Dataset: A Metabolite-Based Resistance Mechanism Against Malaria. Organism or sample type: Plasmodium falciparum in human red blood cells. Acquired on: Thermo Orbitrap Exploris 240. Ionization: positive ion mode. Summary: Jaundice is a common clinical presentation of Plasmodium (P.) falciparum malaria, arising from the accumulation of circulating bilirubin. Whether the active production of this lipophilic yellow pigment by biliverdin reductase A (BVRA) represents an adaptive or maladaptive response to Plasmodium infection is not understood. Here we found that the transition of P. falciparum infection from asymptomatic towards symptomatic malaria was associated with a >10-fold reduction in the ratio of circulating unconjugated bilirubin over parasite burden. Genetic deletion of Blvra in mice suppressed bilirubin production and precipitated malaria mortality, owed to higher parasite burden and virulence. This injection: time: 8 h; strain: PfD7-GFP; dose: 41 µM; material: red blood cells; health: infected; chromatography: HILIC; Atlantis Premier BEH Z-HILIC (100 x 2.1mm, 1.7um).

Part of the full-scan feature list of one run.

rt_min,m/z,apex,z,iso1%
13.67,757.2014,8.3e4,-,-
13.70,185.0764,4.0e5,-,-
13.70,893.2343,1.0e5,-,-
13.70,184.0676,6.3e4,-,-
13.70,804.4743,5.4e4,-,-
13.72,797.3173,1.3e5,-,-
13.72,857.1678,9.7e4,-,-
13.72,843.4446,8.0e4,2,77
13.72,174.1599,7.9e4,-,-
13.73,483.1222,1.2e5,-,-
13.73,891.1167,8.8e4,-,-
13.73,147.1620,6.7e4,-,-
13.73,857.7687,6.1e4,-,-
13.73,799.1586,6.0e4,-,-
13.73,840.5552,5.6e4,-,-
13.73,893.4705,5.3e4,-,-
13.75,134.0940,2.1e5,-,-
13.75,129.1385,1.1e5,-,-
13.75,373.0143,8.3e4,-,-
13.75,275.0376,8.2e4,-,-
13.75,385.1455,7.4e4,-,-
13.75,322.1043,7.1e4,-,-
13.75,321.1064,6.2e4,-,-
13.75,401.1105,6.2e4,-,-
13.75,840.9991,6.0e4,-,-
13.75,468.1371,6.0e4,-,-
13.75,177.0608,5.8e4,-,-
13.75,388.9884,5.3e4,-,-
13.76,203.2228,3.6e5,1,8
13.76,265.1868,1.7e5,-,-
13.76,316.1628,1.4e5,-,-
13.76,218.1860,1.3e5,-,-
13.76,843.5558,1.2e5,-,-
13.76,893.2954,1.1e5,-,-
13.76,796.8425,1.0e5,-,-
13.76,843.4994,9.2e4,-,-
13.76,843.6116,9.1e4,-,-
13.76,155.0789,7.5e4,-,-
13.76,222.0289,5.9e4,-,-
13.76,258.0759,5.4e4,-,-
13.78,757.3013,1.3e5,-,-
13.78,138.1137,1.1e5,-,-
13.78,759.6512,5.7e4,-,-
13.78,798.1045,5.4e4,-,-
13.81,843.7229,9.7e4,-,-
13.81,759.3516,9.7e4,-,-
13.83,206.0550,1.4e5,-,-
13.83,800.3132,5.5e4,-,-
13.83,799.6331,5.4e4,-,-
13.87,893.4120,5.4e4,-,-
13.90,347.1669,1.4e5,-,-
13.90,374.3008,1.1e5,-,-
13.93,794.8415,5.7e4,-,-
13.96,335.1921,2.1e5,-,-
13.98,309.1652,6.1e4,-,-
14.00,324.0586,2.1e5,-,-
14.00,469.0490,9.1e4,-,-
14.00,346.0405,6.8e4,-,-
14.01,194.1173,4.0e5,-,-
14.01,757.6024,6.1e4,-,-
14.03,841.6125,1.7e5,-,-
14.03,798.5792,5.6e4,-,-
14.04,796.7897,6.5e4,-,-
14.04,797.4224,5.9e4,-,-
14.10,798.3685,6.2e4,-,-
14.10,798.9993,6.1e4,-,-
14.10,796.2100,5.9e4,-,-
14.10,840.3874,5.5e4,-,-
14.12,630.0700,1.4e5,1,18
14.12,625.1147,9.5e4,-,-
14.12,842.9417,6.3e4,-,-
14.13,204.0863,8.1e4,-,-
14.13,779.2435,5.4e4,-,-
14.17,291.1296,6.8e4,-,-
14.18,319.1607,2.7e5,1,15
14.18,723.3832,6.3e4,-,-
14.21,462.1937,6.6e4,-,-
14.21,893.4713,6.0e4,-,-
14.23,798.4210,8.3e4,-,-
14.23,840.4989,6.4e4,-,-
14.24,892.0568,7.5e4,-,-
14.24,723.1439,6.8e4,-,-
14.26,844.5522,6.2e4,-,-
14.26,894.1732,6.0e4,-,-
14.27,441.1103,9.5e4,-,-
14.27,842.8335,5.7e4,-,-
14.30,799.1060,1.2e5,-,-
14.30,802.2612,6.3e4,-,-
14.32,799.0523,9.0e4,-,-
14.32,801.3688,7.8e4,-,-
14.32,846.7182,7.2e4,-,-
14.33,560.0780,5.8e4,-,-
14.35,840.5553,9.0e4,-,-
14.37,718.0108,1.2e5,-,-
14.37,893.5296,7.4e4,-,-
14.37,894.2902,5.4e4,-,-
14.38,194.1172,3.6e5,-,-
14.38,261.0367,1.1e5,-,-
14.38,844.7210,8.0e4,-,-
14.38,796.1574,7.7e4,-,-
14.38,480.2608,6.0e4,-,-
14.38,842.3880,5.4e4,-,-
14.40,687.0815,2.5e5,1,24
14.40,723.3359,1.2e5,-,-
14.40,892.2926,8.9e4,-,-
14.40,850.3903,8.2e4,-,-
14.40,888.1749,8.2e4,-,-
14.40,840.1648,7.2e4,-,-
14.40,846.6633,6.2e4,-,-
14.40,841.9437,6.2e4,-,-
14.40,709.0637,5.9e4,-,-
14.40,794.7881,5.8e4,-,-
14.41,721.3351,8.8e4,-,-
14.41,844.6088,8.0e4,-,-
14.41,894.1145,7.2e4,-,-
14.41,892.5871,5.5e4,-,-
14.43,759.4519,2.6e5,-,-
14.43,278.0631,7.8e4,-,-
14.43,721.1915,7.6e4,-,-
14.43,800.2101,6.4e4,-,-
14.43,796.3683,5.8e4,-,-
14.43,892.4690,5.3e4,-,-
14.44,234.1445,1.4e5,-,-
14.44,757.5519,7.4e4,-,-
14.44,840.4983,6.3e4,-,-
14.44,243.0261,5.7e4,-,-
14.46,892.1760,7.9e4,-,-
14.46,840.6663,7.0e4,-,-
14.46,590.8138,6.6e4,2,64
14.47,843.9456,1.3e5,-,-
14.47,843.3326,9.2e4,-,-
14.47,225.0156,9.1e4,-,-
14.47,798.7377,5.3e4,-,-
14.49,885.7424,6.7e4,-,-
14.51,759.3014,1.5e5,-,-
14.51,796.7897,1.2e5,-,-
14.51,723.1920,1.1e5,-,-
14.51,797.5284,8.4e4,-,-
14.51,331.1470,7.8e4,-,-
14.51,846.8857,5.5e4,-,-
14.52,759.6509,1.4e5,-,-
14.52,893.9955,7.8e4,-,-
14.52,840.9437,7.5e4,-,-
14.52,283.0185,6.7e4,-,-
14.52,891.7051,5.3e4,-,-
14.54,779.5176,1.4e5,-,-
14.54,840.1098,7.0e4,-,-
14.54,846.9951,6.6e4,-,-
14.54,889.6445,5.7e4,-,-
14.55,887.9985,9.0e4,-,-
14.55,840.3314,8.8e4,-,-
14.55,891.2354,6.7e4,-,-
14.55,838.8311,6.4e4,-,-
14.55,846.9424,6.2e4,-,-
14.55,888.8221,5.7e4,-,-
14.57,798.3685,1.1e5,-,-
14.57,842.8327,9.8e4,-,-
14.57,842.9996,8.8e4,-,-
14.57,800.3158,6.8e4,-,-
14.57,896.4086,5.6e4,-,-
14.58,843.4442,1.8e5,-,-
14.58,74.0972,1.7e5,-,-
14.58,894.2905,8.5e4,-,-
14.58,888.0562,8.4e4,-,-
14.58,759.1506,7.2e4,-,-
14.58,799.6854,6.3e4,-,-
14.58,889.5289,6.2e4,-,-
14.58,891.4664,5.4e4,-,-
14.58,797.9987,5.4e4,-,-
14.60,894.5270,7.2e4,1,72
14.60,245.2333,7.2e4,-,-
14.60,801.3130,6.8e4,-,-
14.61,723.4787,1.0e5,-,-
14.61,796.7375,8.8e4,-,-
14.61,798.4742,8.6e4,-,-
14.61,893.9400,7.5e4,-,-
14.61,888.2921,6.8e4,-,-
14.61,797.8942,6.7e4,-,-
14.61,844.0562,6.7e4,-,-
14.61,714.5583,6.6e4,-,-
14.61,894.2320,6.1e4,-,-
14.61,794.7882,5.9e4,-,-
14.61,756.3501,5.3e4,-,-
14.63,896.5860,8.8e4,-,-
14.63,796.2621,5.4e4,-,-
14.63,173.0782,5.3e4,-,-
14.64,234.1809,2.4e5,-,-
14.64,759.5019,1.9e5,-,-
14.64,842.5549,1.1e5,-,-
14.64,792.2261,1.1e5,-,-
14.64,721.3345,1.1e5,-,-
14.64,723.1931,9.2e4,-,-
14.64,844.8314,7.8e4,-,-
14.64,896.6439,7.5e4,-,-
14.64,896.4699,7.3e4,-,-
14.64,797.8412,7.3e4,1,61
14.64,798.7375,7.1e4,-,-
14.64,844.6649,6.0e4,-,-
14.64,842.4419,5.4e4,-,-
14.66,892.8789,9.7e4,-,-
